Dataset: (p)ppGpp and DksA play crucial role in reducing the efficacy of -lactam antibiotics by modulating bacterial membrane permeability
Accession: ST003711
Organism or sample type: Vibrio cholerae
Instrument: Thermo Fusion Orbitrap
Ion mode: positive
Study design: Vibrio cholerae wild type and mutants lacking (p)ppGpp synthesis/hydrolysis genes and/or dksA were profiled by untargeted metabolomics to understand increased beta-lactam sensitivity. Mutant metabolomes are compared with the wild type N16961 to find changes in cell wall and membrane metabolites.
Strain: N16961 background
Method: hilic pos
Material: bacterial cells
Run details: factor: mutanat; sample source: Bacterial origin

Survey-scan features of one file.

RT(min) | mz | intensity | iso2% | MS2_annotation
0.84 | 668.0744 | 1.5e5 | - |
0.87 | 603.4035 | 6.2e5 | - |
0.87 | 591.4034 | 2.4e5 | - |
0.87 | 371.1056 | 1.9e5 | - |
0.90 | 504.3240 | 4.9e6 | 5 |
0.90 | 492.3240 | 1.6e6 | 5 |
0.90 | 545.3506 | 1.2e6 | - |
0.90 | 475.2974 | 5.4e5 | - |
0.90 | 532.3545 | 5.4e5 | - |
0.90 | 525.2531 | 5.1e5 | - |
0.90 | 487.2974 | 3.2e5 | - |
0.90 | 488.3253 | 2.8e5 | - |
0.90 | 533.3501 | 2.6e5 | - | C30H50N2O4P+
0.90 | 444.2991 | 2.4e5 | - |
0.90 | 364.3422 | 2.1e5 | - |
0.90 | 343.0743 | 2.0e5 | - |
0.90 | 513.2532 | 1.9e5 | - |
0.90 | 403.1107 | 1.8e5 | - |
0.90 | 417.1263 | 1.6e5 | - |
0.90 | 520.3551 | 1.1e5 | - |
0.90 | 389.0949 | 9.8e4 | - |
0.93 | 460.2940 | 3.3e5 | - |
0.93 | 336.3109 | 2.9e5 | - |
0.93 | 416.2678 | 2.8e5 | - |
0.93 | 380.3371 | 2.0e5 | - |
0.93 | 424.3634 | 1.5e5 | - |
0.93 | 481.2234 | 1.2e5 | - |
0.93 | 496.4209 | 1.2e5 | - |
0.93 | 452.3947 | 1.2e5 | - |
0.93 | 408.3685 | 1.1e5 | - |
0.93 | 509.2546 | 8.9e4 | - |
0.93 | 576.3778 | 7.9e4 | - |
0.93 | 406.2338 | 7.4e4 | - |
0.96 | 764.5437 | 4.6e6 | 10 | PG 34:2, C40H75O10P [M+NH4]+
0.96 | 575.5035 | 1.4e6 | 7 |
0.96 | 721.5016 | 8.6e5 | 11 | C38H73O10P [M+H]+
0.96 | 759.4572 | 6.6e5 | 10 |
0.96 | 785.4728 | 4.5e5 | - |
0.96 | 747.5166 | 3.5e5 | - | C40H76O10P+
0.96 | 792.5748 | 2.2e5 | - | PG 36:2, C42H79O10P [M+NH4]+
0.96 | 779.5549 | 1.2e5 | - | C40H80N2O10P+
0.96 | 577.5195 | 1.2e5 | - |
0.99 | 738.5281 | 9.0e6 | 10 | PG 32:1, C38H73O10P [M+NH4]+
0.99 | 736.5127 | 3.9e6 | - | PG 32:2, C38H71O10P [M+NH4]+
0.99 | 549.4880 | 3.3e6 | 7 | C35H65O4+
0.99 | 547.4720 | 1.2e6 | - |
0.99 | 712.5126 | 9.4e5 | - |
0.99 | 710.4967 | 8.1e5 | - | PG 30:1, C36H69O10P [M+NH4]+
0.99 | 523.4723 | 4.8e5 | 6 | C33H63O4+
0.99 | 521.4565 | 3.6e5 | - |
0.99 | 719.4857 | 3.3e5 | - |
0.99 | 757.4416 | 2.8e5 | - |
0.99 | 695.4866 | 9.5e4 | - |
0.99 | 708.4813 | 9.1e4 | - | PG 30:2, C36H67O10P [M+NH4]+
0.99 | 693.4702 | 8.9e4 | - | C36H69O10P [M+H]+
0.99 | 684.4814 | 8.2e4 | - | PG 28:0, C34H67O10P [M+NH4]+
0.99 | 733.4419 | 6.5e4 | - |
1.02 | 540.2361 | 2.4e5 | - |
1.02 | 578.0393 | 7.1e4 | - |
1.05 | 315.2530 | 3.8e5 | - | Dibutyl sebacate, C18H34O4 [M+H]+
1.05 | 540.5351 | 9.6e4 | - |
1.08 | 392.2548 | 8.1e5 | - |
1.08 | 502.3160 | 5.5e5 | - | C29H44NO6+
1.08 | 409.2807 | 5.2e5 | - | C21H37N4O4+
1.08 | 393.1914 | 3.3e5 | - |
1.08 | 784.5325 | 2.5e5 | - |
1.08 | 395.3648 | 2.4e5 | - |
1.08 | 391.2236 | 2.3e5 | - |
1.08 | 512.5037 | 2.0e5 | - |
1.08 | 393.1990 | 1.8e5 | - |
1.08 | 523.2454 | 1.7e5 | - |
1.08 | 364.3417 | 1.3e5 | - |
1.08 | 484.4726 | 1.2e5 | - |
1.08 | 375.2520 | 9.0e4 | - |
1.08 | 98.4461 | 8.5e4 | - |
1.08 | 96.1573 | 7.7e4 | - |
1.08 | 390.2393 | 6.7e4 | - |
1.11 | 393.2860 | 2.5e8 | 2 |
1.11 | 376.2597 | 5.1e7 | 2 | C21H34N3O3+
1.11 | 768.5382 | 4.7e7 | 12 |
1.11 | 414.2154 | 5.6e6 | 84 |
1.11 | 751.5112 | 4.6e6 | 12 |
1.11 | 789.4670 | 3.9e6 | 12 |
1.11 | 434.3125 | 2.2e6 | 3 | C23H40N5O3+
1.11 | 540.4470 | 6.2e5 | - |
1.11 | 496.4208 | 5.7e5 | - |
1.11 | 584.4732 | 5.3e5 | - |
1.11 | 452.3945 | 5.0e5 | - |
1.11 | 828.4192 | 4.7e5 | - |
1.11 | 628.4993 | 4.6e5 | - | C32H70NO10+
1.11 | 427.2467 | 3.9e5 | 37 |
1.11 | 773.4933 | 3.6e5 | - |
1.11 | 392.8303 | 2.7e5 | - |
1.11 | 408.3679 | 2.7e5 | - |
1.11 | 424.3636 | 2.6e5 | - |
1.11 | 398.2415 | 2.6e5 | - |
1.11 | 468.3898 | 2.4e5 | - |
1.11 | 407.3012 | 1.9e5 | - |
1.11 | 518.3112 | 1.8e5 | - |
1.11 | 802.4989 | 1.7e5 | - |
1.11 | 477.3432 | 1.7e5 | - |
1.11 | 517.3501 | 1.6e5 | - |
1.11 | 605.4025 | 1.5e5 | - |
1.11 | 380.3366 | 1.5e5 | - |
1.11 | 291.1937 | 1.4e5 | - |
1.11 | 473.3245 | 1.3e5 | - |
1.11 | 300.2896 | 1.3e5 | - |
1.11 | 809.5645 | 1.3e5 | - |
1.11 | 361.2363 | 1.2e5 | - |
1.11 | 501.2846 | 1.1e5 | - |
1.11 | 649.4281 | 1.1e5 | - |
1.11 | 796.5686 | 1.1e5 | - |
1.11 | 499.2690 | 8.6e4 | - |
1.11 | 555.2361 | 8.0e4 | - |
1.11 | 489.3185 | 7.9e4 | - |
1.11 | 363.3101 | 7.2e4 | - |
1.11 | 445.6361 | 7.0e4 | - |
1.14 | 432.2383 | 2.8e7 | 4 |
1.14 | 415.2116 | 1.6e7 | 4 |
1.14 | 453.1675 | 1.2e7 | 7 |
1.14 | 846.4421 | 1.3e6 | - |
1.14 | 867.3715 | 1.3e6 | 20 |
1.14 | 421.3172 | 1.1e6 | 4 |
1.14 | 119.0856 | 4.4e5 | - |
1.14 | 281.1384 | 3.8e5 | - | C15H21O5+
1.14 | 672.5256 | 3.1e5 | - |
1.14 | 437.1938 | 3.0e5 | - |
1.14 | 295.1176 | 2.4e5 | - |
1.14 | 517.2796 | 2.3e5 | - |
1.14 | 716.5516 | 2.1e5 | - |
1.14 | 397.2004 | 2.1e5 | - |
1.14 | 272.2584 | 2.0e5 | - | C16H34NO2+
1.14 | 512.4158 | 2.0e5 | - |
1.14 | 556.4419 | 1.9e5 | - |
1.14 | 760.5783 | 1.5e5 | - |
1.14 | 135.0805 | 1.2e5 | - |
1.14 | 571.4290 | 1.1e5 | - |
1.14 | 353.1963 | 1.1e5 | - |
1.14 | 549.4157 | 1.0e5 | - |
1.14 | 688.5205 | 9.5e4 | - |
1.14 | 599.3905 | 8.9e4 | - |
1.14 | 534.3060 | 8.8e4 | - |
1.14 | 804.6045 | 8.1e4 | - |
1.14 | 667.9509 | 7.2e4 | - |
1.17 | 473.2647 | 4.5e6 | 4 |
1.17 | 460.2694 | 1.3e6 | - | C26H38NO6+
1.17 | 449.3487 | 3.8e5 | - |
1.17 | 526.3614 | 2.3e5 | - |
1.17 | 659.4814 | 1.4e5 | - |
1.17 | 238.0994 | 1.4e5 | - |
1.17 | 703.5075 | 1.4e5 | - |
1.17 | 637.4682 | 1.3e5 | - |
1.17 | 615.4550 | 1.3e5 | - |
1.17 | 448.2330 | 1.3e5 | - |
1.17 | 593.4422 | 1.3e5 | - |
1.17 | 681.4947 | 1.2e5 | - |
1.17 | 623.4525 | 1.2e5 | - |
1.17 | 579.4266 | 1.2e5 | - |
1.17 | 244.2272 | 8.9e4 | - |
1.17 | 601.4395 | 7.7e4 | - |
1.20 | 511.3031 | 1.7e5 | - |
1.20 | 311.2582 | 1.4e5 | - | C19H35O3+
1.20 | 667.4789 | 1.0e5 | - |
1.20 | 447.2013 | 1.0e5 | - |
1.20 | 725.5207 | 1.0e5 | - |
1.20 | 429.1908 | 7.5e4 | - |
1.20 | 733.5181 | 7.3e4 | - |
1.20 | 533.2744 | 7.1e4 | - |
1.20 | 645.4656 | 7.1e4 | - |
1.20 | 748.0354 | 6.7e4 | - |
1.20 | 469.1626 | 6.7e4 | - |
1.20 | 548.3932 | 6.7e4 | - |
1.23 | 384.7723 | 5.7e5 | - |
1.23 | 485.2874 | 3.7e5 | - | C22H46O9P+
1.23 | 483.2718 | 2.8e5 | - | C22H43O9P [M+H]+
1.23 | 467.2769 | 2.6e5 | - |
1.23 | 465.2612 | 1.7e5 | - |
1.23 | 521.2276 | 8.4e4 | - |
1.23 | 139.9147 | 8.2e4 | - |
1.23 | 449.2664 | 7.3e4 | - |
1.26 | 316.2119 | 8.2e5 | - | C16H30NO5+
1.26 | 501.3533 | 1.6e5 | - |
1.26 | 112.8958 | 1.1e5 | - |
1.26 | 846.5320 | 6.7e4 | - |
1.29 | 499.3378 | 8.7e4 | - |
1.29 | 529.3847 | 7.4e4 | - |
1.31 | 690.5069 | 6.5e6 | 8 |
1.31 | 716.5225 | 3.2e6 | - | PE 34:2, C39H74NO8P [M+H]+
1.31 | 728.4628 | 3.9e5 | - |
1.31 | 726.4469 | 2.7e5 | - |
1.31 | 754.4782 | 2.2e5 | - |
1.34 | 688.4913 | 4.2e6 | - |
1.34 | 290.2691 | 3.0e6 | - | C16H36NO3+
1.34 | 485.3586 | 1.4e6 | 4 |
1.34 | 662.4756 | 1.1e6 | - |
1.34 | 243.1830 | 1.0e6 | - |
1.34 | 664.4915 | 8.0e5 | - |
1.34 | 399.3581 | 5.6e5 | - |
1.34 | 427.3895 | 4.5e5 | - |
1.34 | 371.3268 | 2.8e5 | - |
1.34 | 660.4598 | 2.5e5 | - | PE 30:2, C35H66NO8P [M+H]+
1.34 | 272.2585 | 2.3e5 | - | C16H34NO2+
1.34 | 521.3352 | 2.0e5 | 23 |
1.34 | 634.4441 | 1.2e5 | - |
1.34 | 288.2898 | 1.2e5 | - |
1.34 | 585.3745 | 1.2e5 | - |
1.34 | 704.4860 | 1.0e5 | - |
1.34 | 706.5023 | 9.7e4 | - |
1.34 | 346.2225 | 9.7e4 | - |
1.34 | 678.4705 | 7.2e4 | - |
1.37 | 304.3000 | 1.8e7 | - | C21H38N [M]+
1.37 | 274.2742 | 1.1e7 | 1 |
1.37 | 332.3313 | 8.9e6 | 3 | C23H42N [M]+
1.37 | 452.2773 | 2.9e6 | - | LPE 16:1, C21H42NO7P [M+H]+
1.37 | 454.2929 | 2.4e6 | - |
1.37 | 302.3055 | 2.4e6 | - |
1.37 | 480.3085 | 1.5e6 | - | LPE 18:1, C23H46NO7P [M+H]+
1.37 | 330.3367 | 8.9e5 | - | C20H44NO2+
1.37 | 318.3003 | 7.8e5 | - |
1.37 | 364.2611 | 2.4e5 | - |
1.37 | 306.2639 | 2.3e5 | - |
1.37 | 356.3523 | 2.3e5 | - |
1.37 | 358.3679 | 2.1e5 | - |
1.37 | 346.3315 | 2.0e5 | - |
1.37 | 335.2540 | 1.8e5 | - |
1.37 | 490.2330 | 1.8e5 | - |
1.37 | 492.2486 | 1.6e5 | - |
1.37 | 288.2534 | 1.0e5 | - |
1.37 | 628.3826 | 9.5e4 | - |
1.37 | 247.2461 | 9.4e4 | - |
1.37 | 518.2644 | 9.1e4 | - |
1.37 | 650.3957 | 8.9e4 | - |
1.37 | 432.2803 | 8.4e4 | - |
1.37 | 584.3564 | 8.3e4 | - |
1.37 | 443.2329 | 8.1e4 | - |
1.37 | 520.3327 | 7.9e4 | - |
1.37 | 388.2541 | 7.8e4 | - |
1.37 | 337.1047 | 7.4e4 | - |
1.37 | 344.2279 | 7.4e4 | - |
1.37 | 437.3140 | 6.7e4 | - |
1.37 | 606.3690 | 6.7e4 | - |
1.43 | 340.2596 | 6.0e5 | - | C18H34N3O3+
1.43 | 453.3436 | 3.6e5 | 3 | C24H45N4O4+
1.43 | 378.2154 | 1.6e5 | - |
1.43 | 398.3126 | 1.5e5 | - |
1.43 | 491.2994 | 1.2e5 | - |
1.43 | 140.0020 | 7.9e4 | - |
1.43 | 181.0285 | 7.9e4 | - |
1.46 | 227.1755 | 5.8e5 | - | C12H23N2O2+
1.46 | 285.2285 | 2.5e5 | - |
1.46 | 566.4276 | 1.9e5 | - |
1.46 | 265.1313 | 1.5e5 | 8 |
1.46 | 146.0812 | 8.7e4 | - | C6H12NO3+
1.49 | 298.0969 | 1.3e5 | - | 5'-methylthioadenosine, C11H15N5O3S [M+H]+
1.49 | 164.0931 | 9.2e4 | - |
1.52 | 218.2115 | 9.0e4 | - |
1.55 | 123.0554 | 3.4e6 | - |
1.55 | 136.9402 | 1.5e5 | - |
1.58 | 112.8959 | 2.9e5 | - |
1.58 | 114.8929 | 9.5e4 | - |
1.64 | 789.4675 | 7.6e4 | - |
1.67 | 768.5382 | 7.7e4 | 17 |
1.70 | 79.0214 | 2.0e5 | - |
1.70 | 330.3367 | 1.8e5 | - | C20H44NO2+
1.70 | 775.8550 | 1.0e5 | - |
1.70 | 777.8523 | 8.0e4 | - |
1.70 | 773.8580 | 6.9e4 | - |
1.73 | 754.9257 | 1.2e5 | - |
1.73 | 756.9228 | 1.0e5 | - |
1.73 | 752.9287 | 9.6e4 | - |
1.76 | 302.3055 | 5.6e5 | 1 |
1.76 | 432.2382 | 2.5e5 | - |
1.76 | 415.2117 | 1.3e5 | - |
1.76 | 192.1594 | 7.7e4 | - | Triisopropanolamine, C9H21NO3 [M+H]+
1.79 | 318.3003 | 1.6e5 | - |
1.82 | 274.2742 | 3.8e6 | 1 |
1.82 | 311.0986 | 1.7e5 | - | C12H15N4O6+
1.82 | 168.0655 | 1.2e5 | - | C8H10NO3+
1.91 | 246.2429 | 6.8e5 | 1 | C14H32NO2+
1.91 | 358.9799 | 6.6e4 | - |
1.99 | 733.9963 | 3.2e5 | - |
1.99 | 735.9933 | 2.7e5 | - |
2.02 | 731.9991 | 2.8e5 | - |
2.02 | 730.0021 | 1.4e5 | - |
2.02 | 480.3086 | 8.1e4 | - |
2.02 | 288.2534 | 6.9e4 | - |
2.08 | 454.2929 | 1.2e5 | - |
2.08 | 550.0633 | 1.2e5 | - |
2.08 | 873.0752 | 1.1e5 | - |
2.11 | 552.0603 | 2.8e5 | - |
2.11 | 551.0618 | 1.8e5 | - |
2.11 | 444.0568 | 1.4e5 | - |
2.11 | 605.0636 | 1.0e5 | 105 |
2.11 | 872.0765 | 1.0e5 | - |
2.14 | 338.0503 | 4.5e5 | - |
2.14 | 554.0574 | 2.4e5 | 36 |
2.14 | 336.0533 | 2.2e5 | - |
2.14 | 553.0589 | 2.2e5 | - |
2.14 | 179.0406 | 1.8e5 | - |
2.14 | 432.2382 | 1.6e5 | - |
2.14 | 393.0506 | 1.5e5 | - |
2.14 | 342.0444 | 1.5e5 | - |
2.14 | 452.2773 | 1.3e5 | - | LPE 16:1, C21H42NO7P [M+H]+
2.14 | 497.0600 | 1.2e5 | - |
2.14 | 874.0736 | 1.2e5 | 66 |
2.14 | 415.2116 | 1.0e5 | - |
2.14 | 871.0780 | 6.9e4 | - |
2.14 | 609.0575 | 6.6e4 | 36 |
2.17 | 713.0674 | 3.7e6 | 80 |
2.17 | 711.0704 | 3.2e6 | - |
2.17 | 717.0612 | 1.7e6 | 42 |
2.17 | 709.0733 | 1.6e6 | - |
2.17 | 285.0471 | 4.4e5 | - |
2.17 | 707.0760 | 3.7e5 | - |
2.17 | 340.0474 | 3.6e5 | - |
2.17 | 287.0441 | 2.8e5 | - |
2.17 | 283.0500 | 2.7e5 | - |
2.17 | 721.0550 | 2.3e5 | - |
2.17 | 716.0607 | 2.1e5 | - |
2.17 | 177.0435 | 1.9e5 | - |
2.17 | 446.0538 | 1.7e5 | - |
2.17 | 499.0570 | 1.6e5 | 72 |
2.17 | 391.0536 | 1.5e5 | - |
2.17 | 448.0509 | 1.0e5 | - |
2.17 | 289.0411 | 9.0e4 | - |
2.17 | 658.0668 | 8.6e4 | 105 |
2.17 | 395.0477 | 8.1e4 | - |
2.20 | 737.9904 | 1.7e5 | - |
2.20 | 739.9877 | 7.5e4 | - |
2.26 | 218.2116 | 8.2e5 | - | C12H28NO2+
2.29 | 754.9258 | 1.2e5 | - |
2.29 | 752.9286 | 1.2e5 | - |
2.29 | 756.9229 | 1.2e5 | - |
2.29 | 362.7591 | 1.1e5 | - |
2.29 | 775.8551 | 8.3e4 | - |
2.29 | 231.1703 | 8.2e4 | - | C11H23N2O3+
2.29 | 246.0972 | 7.6e4 | - |
2.29 | 758.9199 | 7.3e4 | - |
2.29 | 777.8523 | 7.1e4 | - |
2.32 | 302.0637 | 6.8e4 | - |
2.35 | 124.0394 | 3.5e6 | - | C6H6NO2+
2.41 | 360.3625 | 7.5e4 | - |
2.44 | 326.1097 | 9.7e5 | - |
2.44 | 136.0619 | 6.2e5 | - | Adenine, C5H5N5 [M+H]+
2.44 | 364.0654 | 4.4e5 | 6 |
2.44 | 290.2690 | 2.0e5 | - | C16H36NO3+
2.44 | 152.0567 | 7.3e4 | - | C5H6N5O+
2.50 | 272.1003 | 1.4e5 | - |
2.53 | 332.3314 | 1.1e7 | 3 | C23H42N [M]+
2.56 | 137.0459 | 4.4e6 | - |
2.56 | 175.0018 | 2.0e6 | 9 |
2.56 | 159.0278 | 2.0e5 | - |
2.56 | 311.0402 | 1.1e5 | 9 | C10H8KN8O2+
2.56 | 273.0843 | 1.1e5 | - | C10H9N8O2+
2.56 | 212.9575 | 8.2e4 | - |
2.56 | 182.1036 | 6.7e4 | - |
2.56 | 138.0429 | 6.7e4 | - |
2.58 | 318.3156 | 8.3e4 | - |
2.67 | 304.3000 | 2.8e7 | 2 | C21H38N [M]+
2.79 | 268.1042 | 9.5e5 | 1 | C10H14N5O4+
2.79 | 284.3312 | 2.2e5 | - | C19H42N+
2.82 | 246.2064 | 1.3e5 | - |
2.85 | 166.0724 | 1.2e5 | - | C6H8N5O+
2.88 | 314.0639 | 1.1e6 | 7 |
2.88 | 276.1080 | 8.5e5 | - | C11H18NO7+
2.88 | 298.0898 | 1.6e5 | - |
2.88 | 334.1609 | 1.4e5 | - |
2.88 | 321.1657 | 7.1e4 | - | C13H25N2O7+
2.88 | 352.0196 | 6.9e4 | - |
2.94 | 112.8959 | 2.8e5 | - |
2.97 | 256.2999 | 4.3e5 | - | C17H38N [M]+
3.03 | 302.1964 | 9.3e6 | 1 |
3.03 | 220.1181 | 6.9e5 | - | pantothenic acid, C9H17NO5 [M+H]+
3.03 | 258.1700 | 2.3e5 | - | C13H24NO4+
3.05 | 446.2609 | 8.1e4 | - | C19H36N5O7+
3.08 | 139.0504 | 6.6e5 | - | Urocanic acid, C6H6N2O2 [M+H]+
3.08 | 372.2434 | 4.5e5 | - | C25H30N3+
3.08 | 402.2123 | 7.3e4 | - |
3.11 | 112.0507 | 7.7e6 | - |
3.11 | 223.0939 | 5.5e6 | - |
3.11 | 113.0540 | 3.0e5 | - |
3.11 | 224.0909 | 1.2e5 | - |
3.11 | 258.2792 | 9.6e4 | - | C16H36NO+
3.11 | 113.0477 | 8.4e4 | - |
3.11 | 219.1340 | 6.7e4 | - | C9H19N2O4+
3.14 | 358.2278 | 2.3e5 | - |
3.14 | 285.0830 | 1.4e5 | - |
3.14 | 323.0389 | 9.8e4 | - |
3.14 | 153.0407 | 6.6e4 | - |
3.17 | 230.2480 | 1.1e6 | - |
3.17 | 150.0066 | 6.9e5 | 8 |
3.17 | 261.0497 | 1.6e5 | 8 | C8H10KN6O2+
3.20 | 288.2533 | 4.0e5 | - | C16H34NO3+
3.20 | 202.2165 | 1.6e5 | - |
3.20 | 186.2216 | 1.1e5 | - | C12H28N+
3.20 | 134.0326 | 1.1e5 | - |
3.20 | 238.2277 | 8.1e4 | - | C14H28N3+
3.20 | 245.0757 | 7.0e4 | - | C8H10N6NaO2+
3.23 | 244.2271 | 1.5e5 | - |
3.23 | 174.1853 | 1.2e5 | - |
